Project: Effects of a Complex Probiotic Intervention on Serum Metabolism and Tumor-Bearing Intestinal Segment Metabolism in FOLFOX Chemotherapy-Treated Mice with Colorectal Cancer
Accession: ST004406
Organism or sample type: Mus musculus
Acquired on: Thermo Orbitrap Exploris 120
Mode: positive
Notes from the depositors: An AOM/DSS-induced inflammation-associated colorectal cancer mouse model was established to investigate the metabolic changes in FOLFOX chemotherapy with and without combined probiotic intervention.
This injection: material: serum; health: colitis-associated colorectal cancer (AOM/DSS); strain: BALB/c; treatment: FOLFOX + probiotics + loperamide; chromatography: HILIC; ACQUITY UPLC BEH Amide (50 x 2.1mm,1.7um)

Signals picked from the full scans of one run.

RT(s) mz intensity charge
251 285.119 9.8e4 -
251 182.081 7.0e4 -
251 138.077 6.4e4 -
251 218.092 5.4e4 -
252 247.129 2.1e5 -
252 111.067 6.6e4 -
252 408.180 6.2e4 -
252 163.050 6.2e4 -
252 187.083 6.0e4 -
253 232.140 6.7e5 1
253 174.099 1.5e5 -
253 174.135 1.1e5 -
254 351.159 3.3e5 1
254 233.113 3.2e5 -
254 203.139 1.6e5 -
254 173.021 1.5e5 -
254 327.080 6.6e5 -
254 305.098 5.2e5 -
254 180.088 3.6e5 -
254 216.985 6.2e4 -
255 212.043 2.6e5 -
255 186.099 1.3e5 -
255 98.984 6.8e4 -
255 185.032 5.4e4 -
256 188.176 9.7e4 -
256 211.192 6.3e4 -
256 253.202 5.9e4 -
257 426.246 5.7e5 1
257 266.160 2.2e5 -
257 304.162 1.5e5 -
257 126.103 5.5e4 -
258 407.229 8.5e4 -
258 597.786 1.3e6 2
258 608.777 1.6e5 2
259 204.134 1.3e5 -
259 775.082 5.5e4 3
260 272.172 1.0e5 -
260 551.239 9.2e4 -
260 156.949 7.9e4 -
261 469.107 6.2e4 -
261 429.211 5.2e4 -
261 123.067 5.0e4 -
262 140.093 6.0e5 1
262 369.225 3.6e5 1
262 289.126 2.8e5 -
262 198.135 1.2e5 -
262 128.954 7.4e4 -
263 269.115 1.6e5 2
263 537.223 1.2e5 -
263 158.104 1.0e5 -
264 577.765 6.8e4 2
265 277.103 1.4e5 -
265 288.167 7.1e4 -
265 239.187 5.6e4 -
266 404.175 1.9e5 1
266 255.134 1.5e5 -
266 697.811 5.7e4 -
266 144.928 5.3e4 -
266 107.967 5.3e4 -
266 172.923 5.2e4 -
267 712.831 1.7e6 2
267 110.071 1.5e6 -
267 662.308 9.6e5 2
267 225.124 4.3e5 1
267 337.172 4.2e5 1
267 723.822 2.3e5 2
267 332.193 1.8e5 -
267 156.068 1.8e5 -
267 673.298 8.7e4 -
267 156.064 6.8e4 -
267 239.139 5.4e4 -
268 405.162 1.3e5 -
269 156.087 1.8e5 -
269 156.090 7.3e4 -
270 170.085 6.1e4 -
271 83.060 9.5e5 -
271 783.335 4.5e5 2
271 791.847 2.7e5 2
271 794.325 2.4e5 2
271 200.041 5.1e4 -
272 233.150 1.5e6 -
272 178.059 1.1e5 -
272 790.882 7.5e4 -
273 295.150 1.5e5 -
273 805.850 1.5e5 2
274 770.345 2.8e6 2
274 831.860 1.3e6 2
274 781.336 5.7e5 2
274 359.125 2.9e5 1
274 842.849 2.8e5 2
274 839.846 2.8e5 2
274 91.208 2.7e5 -
274 281.048 2.4e5 -
274 789.323 1.4e5 2
274 386.124 1.2e5 -
274 430.162 1.2e5 -
274 850.836 1.2e5 2
274 870.427 1.1e5 2
274 205.118 1.1e5 -
274 85.594 1.0e5 -
274 402.098 1.0e5 -
274 853.842 7.7e4 2
274 297.023 7.0e4 -
274 280.092 6.8e4 -
274 861.828 6.6e4 -
274 196.072 5.4e4 -
274 110.071 1.7e6 -
274 375.099 1.7e5 -
274 288.087 7.7e4 -
274 263.160 7.5e4 -
274 446.136 7.1e4 -
274 792.826 6.6e4 -
274 263.038 5.3e4 -
274 800.314 5.2e4 2
274 284.171 5.1e4 -
275 798.342 1.2e5 2
275 307.150 9.6e4 -
275 818.335 8.9e4 2
275 239.001 7.3e4 -
275 289.072 5.9e4 -
276 898.919 3.1e5 2
276 318.203 1.7e5 -
276 247.165 1.0e5 -
276 599.615 9.6e4 3
276 266.173 8.6e4 -
276 142.027 5.8e4 -
277 1093.293 1.6e5 -
277 815.858 1.3e5 2
277 1093.666 1.2e5 -
277 293.171 1.2e5 -
277 848.395 9.2e4 2
277 607.277 8.7e4 -
277 1095.665 6.1e4 -
277 971.264 5.7e4 -
277 807.846 5.0e4 -
277 806.337 2.5e5 1
277 982.989 1.8e5 -
277 982.739 1.2e5 2
277 1093.541 1.1e5 -
277 1093.416 1.1e5 -
277 982.487 8.9e4 -
277 275.160 6.2e4 -
277 290.171 5.7e4 -
277 433.204 5.3e4 -
278 304.162 1.0e6 1
278 262.051 3.9e5 1
278 206.055 9.6e4 -
278 1093.791 7.0e4 1
278 1091.913 5.2e4 -
279 217.155 1.1e5 -
280 157.074 2.9e5 -
280 1092.545 1.5e5 -
280 200.023 7.0e4 -
280 1090.290 6.6e4 1
280 298.138 5.3e4 -
280 276.155 5.6e5 1
280 156.069 2.0e5 -
280 1092.292 9.5e4 -
280 171.090 8.9e4 -
280 1096.163 7.9e4 -
280 241.031 6.2e4 -
280 1095.040 6.1e4 2
280 1093.914 6.0e4 -
280 972.040 5.8e4 -
280 1090.165 5.6e4 -
280 1094.039 5.4e4 -
280 1096.287 5.0e4 -
281 221.150 7.2e5 1
281 289.140 1.8e5 1
281 1092.165 1.1e5 2
281 1095.414 6.0e4 -
281 1092.041 5.2e4 -
282 124.087 3.4e5 -
282 111.075 1.2e5 -
282 1090.542 1.1e5 -
282 1092.418 1.1e5 -
282 318.130 1.0e5 -
282 345.077 5.7e4 -
283 156.084 2.1e5 -
283 1090.793 1.2e5 -
283 82.053 7.1e4 -
283 170.102 5.7e4 -
284 171.096 6.3e5 -
284 375.224 5.6e5 -
284 427.095 1.7e5 -
284 158.165 7.9e4 -
284 971.375 7.2e4 -
284 110.071 2.0e6 -
284 642.326 2.6e5 3
284 70.065 2.2e5 -
284 399.145 8.7e4 -
284 257.100 5.0e4 -
285 613.159 1.4e5 -
285 95.060 1.2e5 -
285 370.074 7.3e4 -
286 242.642 1.4e6 2
286 484.277 2.2e5 -
286 664.786 1.4e5 2
286 204.147 1.2e5 -
286 232.165 7.4e4 -
